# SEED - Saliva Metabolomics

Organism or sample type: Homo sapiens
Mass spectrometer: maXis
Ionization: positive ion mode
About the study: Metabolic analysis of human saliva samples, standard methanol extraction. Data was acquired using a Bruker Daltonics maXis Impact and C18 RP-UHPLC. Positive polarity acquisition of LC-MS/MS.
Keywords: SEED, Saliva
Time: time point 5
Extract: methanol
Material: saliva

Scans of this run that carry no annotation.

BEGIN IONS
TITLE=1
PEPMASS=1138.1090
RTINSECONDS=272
126.056 24
155.081 20
195.113 19
226.119 18
244.130 15
323.172 47
341.183 24
420.221 20
438.235 68
439.241 30
535.288 78
536.289 31
557.305 19
614.326 39
632.339 70
633.342 20
653.355 16
729.391 100
730.395 44
732.375 18
876.468 18
1024.526 28
END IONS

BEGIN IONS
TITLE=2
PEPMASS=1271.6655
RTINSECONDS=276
126.055 17
195.113 23
438.236 40
535.289 51
614.330 23
632.341 34
696.372 77
697.374 30
729.393 100
730.396 44
860.448 19
860.950 19
1018.535 24
1024.530 29
1056.891 25
1057.222 20
1057.559 18
1121.256 40
1121.589 79
1121.924 80
1122.258 58
1122.592 29
END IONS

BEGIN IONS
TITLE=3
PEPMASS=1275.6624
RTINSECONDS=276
126.055 21
195.113 29
233.128 22
438.235 26
535.288 33
632.339 21
696.372 79
697.377 36
729.392 59
730.395 27
1018.534 25
1024.529 27
1056.885 27
1057.221 30
1057.556 24
1121.256 33
1121.589 72
1121.925 100
1122.258 72
1122.593 52
1122.925 22
1275.656 35
END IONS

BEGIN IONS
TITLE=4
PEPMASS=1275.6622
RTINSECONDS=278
126.055 27
195.113 30
233.129 23
438.234 31
535.288 40
632.341 26
696.371 84
697.375 42
729.393 65
730.396 31
1018.535 27
1024.529 31
1056.890 26
1057.224 36
1057.560 26
1121.257 35
1121.589 91
1121.925 100
1122.259 80
1122.592 57
1122.927 25
1275.657 42
END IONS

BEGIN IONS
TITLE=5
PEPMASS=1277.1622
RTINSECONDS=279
126.055 27
233.129 39
261.124 27
438.234 40
535.289 33
632.341 31
696.373 100
697.376 48
729.392 65
730.395 27
1024.526 28
1056.890 28
1121.253 44
1121.592 97
1121.926 85
1122.260 60
1122.596 44
1126.914 29
1275.161 47
1275.411 66
1275.659 64
1277.165 62
END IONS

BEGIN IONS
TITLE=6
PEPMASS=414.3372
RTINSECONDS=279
178.034 10
179.028 2
414.338 100
END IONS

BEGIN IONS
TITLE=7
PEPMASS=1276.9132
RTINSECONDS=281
195.114 37
233.129 42
261.124 38
438.234 32
535.286 56
696.371 100
697.373 39
729.392 79
730.398 35
1018.541 28
1024.523 31
1057.224 31
1057.557 25
1121.255 39
1121.590 76
1121.924 74
1122.258 71
1122.600 38
1127.247 37
1275.158 41
1275.409 57
1276.916 36
END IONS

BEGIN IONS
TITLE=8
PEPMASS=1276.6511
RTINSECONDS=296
195.114 14
244.098 24
282.180 20
303.079 16
323.172 24
400.133 23
438.237 29
457.154 33
535.287 61
536.287 16
554.206 20
614.331 17
632.339 29
639.295 16
667.290 49
668.294 24
729.393 100
730.394 51
738.325 47
739.329 16
1024.523 56
1025.526 47
END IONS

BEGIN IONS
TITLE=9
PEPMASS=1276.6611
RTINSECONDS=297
183.150 17
282.180 18
303.079 16
323.172 28
341.181 17
438.234 45
457.154 43
535.289 61
554.209 17
614.330 29
632.342 37
639.299 15
667.291 51
668.295 22
702.359 18
729.393 100
730.398 44
738.329 45
739.328 21
876.462 15
1024.525 67
1025.526 46
END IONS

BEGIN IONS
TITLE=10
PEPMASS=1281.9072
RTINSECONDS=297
195.113 16
282.182 18
323.172 28
438.233 36
457.155 38
535.287 52
536.289 16
554.208 16
614.330 26
632.342 34
667.289 62
668.289 28
702.362 18
729.394 100
730.394 49
738.328 59
739.326 21
1024.526 47
1025.528 44
1121.591 26
1121.925 19
1122.250 20
END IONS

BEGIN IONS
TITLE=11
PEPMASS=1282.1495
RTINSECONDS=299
195.113 16
282.184 18
303.080 13
323.170 21
400.132 23
438.237 46
457.155 29
517.277 18
535.287 50
614.328 13
632.339 27
667.289 38
668.292 24
729.392 100
730.396 31
738.330 37
739.332 20
876.458 16
1024.530 41
1025.531 31
1121.595 21
1121.922 14
END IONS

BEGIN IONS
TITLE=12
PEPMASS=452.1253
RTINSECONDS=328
151.021 8
158.004 15
159.006 5
161.060 100
162.065 12
184.049 14
202.059 6
215.070 35
264.114 5
269.085 6
283.067 6
320.071 47
321.071 9
322.081 6
339.267 7
379.083 30
380.091 9
381.078 6
411.079 16
414.305 9
452.131 8
END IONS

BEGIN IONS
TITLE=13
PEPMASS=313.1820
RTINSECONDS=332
111.042 7
153.055 21
163.038 4
181.051 6
181.123 8
191.105 15
206.967 4
209.117 100
210.119 11
237.113 15
END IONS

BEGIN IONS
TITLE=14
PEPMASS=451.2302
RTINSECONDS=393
97.100 5
155.010 6
282.278 26
313.274 100
314.276 7
451.230 56
END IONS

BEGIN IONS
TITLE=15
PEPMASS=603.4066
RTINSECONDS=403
110.070 4
485.265 4
544.343 6
603.407 100
END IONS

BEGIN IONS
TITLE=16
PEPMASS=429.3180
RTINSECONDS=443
90.978 2
311.296 22
312.297 4
367.204 1
429.319 100
END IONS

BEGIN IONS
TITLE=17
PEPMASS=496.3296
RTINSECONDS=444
164.933 5
389.255 6
447.290 5
496.329 100
END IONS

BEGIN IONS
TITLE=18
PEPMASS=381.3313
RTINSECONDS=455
82.945 5
111.037 21
127.032 9
129.048 27
145.042 10
363.319 16
365.303 13
381.330 100
END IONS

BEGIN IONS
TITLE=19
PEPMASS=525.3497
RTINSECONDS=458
199.131 27
283.262 33
284.271 5
447.296 4
525.350 100
END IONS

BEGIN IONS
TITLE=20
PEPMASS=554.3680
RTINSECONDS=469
369.337 7
551.634 7
554.371 100
END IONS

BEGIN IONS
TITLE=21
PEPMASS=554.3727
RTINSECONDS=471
117.091 2
447.290 2
551.630 3
554.370 100
END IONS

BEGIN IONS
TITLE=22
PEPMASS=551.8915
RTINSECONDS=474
117.092 100
184.073 75
END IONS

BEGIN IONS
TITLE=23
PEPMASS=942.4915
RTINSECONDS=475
138.055 38
167.032 10
168.065 50
179.034 8
186.077 11
197.045 8
204.086 100
264.268 44
265.271 9
274.092 54
275.097 8
282.280 9
292.102 43
293.107 7
366.138 88
367.145 10
502.502 12
520.508 49
521.509 18
657.236 12
682.558 8
844.614 8
END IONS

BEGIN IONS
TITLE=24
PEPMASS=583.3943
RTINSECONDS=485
505.345 1
561.346 2
581.372 2
583.391 100
END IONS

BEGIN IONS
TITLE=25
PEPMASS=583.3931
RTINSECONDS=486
117.091 2
313.204 2
368.349 8
369.365 2
389.249 2
505.331 3
581.359 7
583.394 100
END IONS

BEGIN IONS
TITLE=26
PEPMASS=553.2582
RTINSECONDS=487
80.949 2
199.134 12
256.263 2
311.266 2
311.298 11
312.305 2
419.185 5
420.181 3
550.634 10
551.630 6
553.255 100
END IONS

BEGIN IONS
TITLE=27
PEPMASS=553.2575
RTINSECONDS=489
311.289 4
419.180 5
550.633 11
551.637 9
553.255 100
END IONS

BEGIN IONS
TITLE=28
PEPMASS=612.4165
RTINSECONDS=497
227.170 2
313.193 1
425.401 3
426.400 2
505.342 2
609.350 2
612.414 100
END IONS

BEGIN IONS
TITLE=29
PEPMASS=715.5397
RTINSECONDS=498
184.075 5
312.293 26
313.294 9
336.293 5
573.485 26
574.520 100
575.522 38
576.530 6
END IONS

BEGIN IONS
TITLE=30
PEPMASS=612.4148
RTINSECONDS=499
115.087 3
157.102 2
389.255 2
425.402 6
447.293 2
612.414 100
END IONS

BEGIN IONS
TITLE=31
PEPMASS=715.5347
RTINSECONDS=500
184.074 15
312.290 17
313.291 5
336.289 4
573.488 62
574.521 100
575.522 32
576.520 9
END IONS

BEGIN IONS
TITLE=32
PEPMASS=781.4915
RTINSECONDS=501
184.073 100
203.179 8
323.254 12
324.255 5
361.274 32
362.279 7
421.231 20
422.241 5
541.487 5
664.469 8
723.544 7
724.535 5
778.548 8
END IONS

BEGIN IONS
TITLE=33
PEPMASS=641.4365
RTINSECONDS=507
641.336 2
641.436 100
END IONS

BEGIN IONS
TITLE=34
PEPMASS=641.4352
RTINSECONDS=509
283.267 2
331.203 2
389.252 2
641.436 100
END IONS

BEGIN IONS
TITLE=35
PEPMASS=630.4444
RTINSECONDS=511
104.109 17
175.133 18
183.174 18
184.073 17
383.313 19
389.249 28
411.347 100
412.347 15
433.334 61
434.333 15
439.382 26
447.291 49
467.411 19
505.339 25
545.358 16
563.384 20
571.369 30
END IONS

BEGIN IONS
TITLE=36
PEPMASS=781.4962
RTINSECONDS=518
184.075 15
323.253 100
324.256 22
325.250 7
341.263 33
342.268 6
361.276 23
362.281 6
421.231 7
763.488 4
781.500 34
END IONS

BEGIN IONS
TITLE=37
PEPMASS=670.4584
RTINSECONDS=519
175.143 2
184.074 10
311.258 6
325.271 2
389.254 3
447.296 3
670.457 100
END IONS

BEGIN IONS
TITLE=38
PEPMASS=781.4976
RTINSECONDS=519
184.076 13
323.254 100
324.256 25
325.250 4
341.264 30
342.272 5
361.276 19
421.228 9
781.503 29
END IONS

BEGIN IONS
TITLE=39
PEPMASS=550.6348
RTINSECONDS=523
184.892 2
298.350 3
550.630 100
END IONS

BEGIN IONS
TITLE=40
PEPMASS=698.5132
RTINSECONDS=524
86.096 5
125.000 7
146.981 5
184.074 100
191.144 10
311.259 32
337.275 10
388.262 7
516.477 12
561.488 25
562.520 8
633.513 6
640.467 16
641.482 5
END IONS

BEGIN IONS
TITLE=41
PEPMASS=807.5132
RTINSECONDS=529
119.087 6
129.057 7
184.073 28
197.080 8
305.981 25
323.250 11
349.269 100
350.272 29
361.278 30
362.279 13
367.278 37
447.251 17
521.283 8
547.470 15
548.477 7
632.641 20
633.512 11
634.513 10
650.636 5
671.507 7
789.535 5
807.511 39
END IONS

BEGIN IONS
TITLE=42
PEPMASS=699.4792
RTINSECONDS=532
125.002 4
184.075 100
185.077 7
311.258 14
337.274 7
516.481 4
561.489 12
562.491 4
633.516 9
640.469 4
641.477 5
699.479 96
END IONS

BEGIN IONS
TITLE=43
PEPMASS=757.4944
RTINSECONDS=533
184.074 17
311.259 10
323.255 16
337.274 100
338.278 30
339.292 4
349.269 7
421.230 38
422.233 9
757.499 16
END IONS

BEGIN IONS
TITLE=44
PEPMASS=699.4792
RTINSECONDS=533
184.074 100
311.260 6
337.274 5
561.491 13
562.514 5
633.506 10
699.480 48
END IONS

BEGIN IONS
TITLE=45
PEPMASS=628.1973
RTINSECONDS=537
73.047 9
149.045 6
167.058 6
207.033 8
223.065 49
224.065 10
225.045 20
267.000 21
281.052 20
285.011 39
286.012 8
297.086 8
299.063 36
300.066 9
341.019 15
355.072 100
356.072 35
357.068 21
359.029 23
371.102 17
372.104 10
429.090 13
END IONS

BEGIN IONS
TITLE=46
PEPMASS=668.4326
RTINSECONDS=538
138.055 100
139.057 8
144.065 9
168.067 38
169.072 5
184.894 6
186.078 17
204.088 13
250.255 5
252.273 7
262.253 29
264.268 92
265.273 26
282.282 17
311.292 14
366.142 8
524.476 23
610.591 10
628.600 21
630.610 6
664.941 36
665.443 19
END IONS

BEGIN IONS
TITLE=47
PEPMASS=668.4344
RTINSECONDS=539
126.055 16
138.055 75
139.058 6
144.066 13
168.067 43
186.077 10
204.088 27
211.207 7
252.269 12
253.275 7
262.255 30
264.270 100
265.273 19
280.268 8
282.278 11
311.294 14
366.141 8
523.476 7
524.480 31
628.604 16
629.608 10
666.649 5
END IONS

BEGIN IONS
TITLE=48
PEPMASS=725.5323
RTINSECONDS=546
184.074 44
263.237 4
337.275 100
338.277 14
388.266 12
583.510 17
584.517 7
599.430 4
END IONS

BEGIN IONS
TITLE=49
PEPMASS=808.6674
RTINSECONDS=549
184.073 5
207.996 1
266.280 1
284.295 3
349.267 4
350.271 1
361.270 1
362.279 1
367.283 1
414.270 1
632.635 9
633.506 2
633.637 2
634.501 1
650.647 4
651.645 1
769.683 2
805.676 1
808.667 100
END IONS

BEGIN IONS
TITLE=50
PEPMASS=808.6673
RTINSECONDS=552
95.084 1
184.074 8
195.086 1
284.295 1
302.312 1
305.985 1
349.271 3
350.268 1
547.477 1
632.640 4
633.514 2
633.642 1
650.648 2
769.696 1
776.385 1
794.403 1
805.654 1
808.667 100
END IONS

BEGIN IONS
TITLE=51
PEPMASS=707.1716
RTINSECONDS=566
73.048 3
164.011 2
164.922 11
184.076 5
223.064 6
268.998 2
281.053 4
283.052 2
286.011 3
287.011 3
299.064 5
300.062 2
301.060 3
304.840 2
355.070 8
356.072 7
357.070 9
358.068 4
359.032 4
361.026 4
431.087 3
707.171 100
END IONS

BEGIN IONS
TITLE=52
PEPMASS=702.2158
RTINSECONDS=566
149.046 8
167.057 8
184.075 41
223.065 40
225.045 14
266.996 12
281.052 19
285.010 27
297.084 12
299.063 41
300.064 9
301.059 8
341.021 20
355.071 100
356.072 29
357.068 24
359.028 41
361.031 7
371.105 24
429.088 20
431.087 7
445.123 7
END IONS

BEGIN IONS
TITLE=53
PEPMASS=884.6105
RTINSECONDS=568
184.074 1
290.046 1
326.061 2
577.522 1
578.528 1
722.560 1
884.610 100
END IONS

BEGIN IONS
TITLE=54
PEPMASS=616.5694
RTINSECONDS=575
284.819 8
309.957 5
351.967 6
413.979 5
455.988 6
477.989 15
540.009 26
558.017 9
602.030 6
616.567 100
END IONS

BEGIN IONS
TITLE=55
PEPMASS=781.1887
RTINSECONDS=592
184.074 47
185.077 4
223.064 6
282.054 3
285.009 5
286.012 3
287.010 3
299.064 7
300.066 6
301.062 5
341.018 3
355.072 12
356.071 8
357.069 12
358.073 3
359.031 5
360.030 4
361.026 5
371.106 3
372.104 4
373.104 4
781.189 100
END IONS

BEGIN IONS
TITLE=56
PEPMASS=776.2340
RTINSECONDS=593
149.045 9
184.074 83
223.065 29
224.064 8
225.046 9
266.997 7
281.052 21
285.011 21
297.082 11
299.063 36
341.022 10
355.071 100
356.072 32
357.070 23
359.028 26
360.030 14
371.102 29
372.100 8
385.275 7
429.089 19
430.090 8
445.121 7
END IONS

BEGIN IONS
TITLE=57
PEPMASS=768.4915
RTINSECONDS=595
120.967 3
164.010 8
165.011 2
167.980 12
179.003 4
180.983 2
185.992 5
194.995 4
210.994 2
213.009 2
226.024 3
229.000 4
602.525 4
624.507 2
625.517 7
626.528 4
722.493 3
725.447 5
729.490 3
765.527 5
766.538 3
768.494 100
END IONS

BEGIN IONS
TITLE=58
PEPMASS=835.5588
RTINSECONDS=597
184.075 1
257.066 1
583.507 1
623.508 1
768.494 5
769.502 4
770.501 1
833.629 1
835.556 100
END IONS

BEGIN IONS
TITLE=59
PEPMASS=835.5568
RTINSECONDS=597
184.073 2
257.057 1
265.275 1
563.351 1
709.421 1
768.487 6
769.497 2
770.477 1
832.648 1
835.558 100
END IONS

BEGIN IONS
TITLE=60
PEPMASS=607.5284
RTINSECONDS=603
282.277 5
283.261 8
604.551 6
605.348 3
605.442 2
605.597 2
607.528 100
END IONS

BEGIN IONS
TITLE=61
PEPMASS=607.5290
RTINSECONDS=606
193.085 6
255.232 9
281.300 4
283.264 74
284.270 16
311.297 15
365.156 5
604.550 6
604.583 7
605.438 10
607.526 100
END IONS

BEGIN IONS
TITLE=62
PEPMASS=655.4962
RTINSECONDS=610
251.236 15
253.107 6
308.258 24
309.269 6
319.225 19
320.224 8
326.274 6
337.274 7
375.257 11
395.294 7
653.406 8
655.492 100
END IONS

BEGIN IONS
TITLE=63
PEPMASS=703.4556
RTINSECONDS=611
80.946 4
164.006 5
184.075 23
299.065 3
357.075 5
359.029 6
537.479 4
559.476 4
563.505 10
564.511 9
700.487 7
701.457 5
701.608 3
703.457 100
END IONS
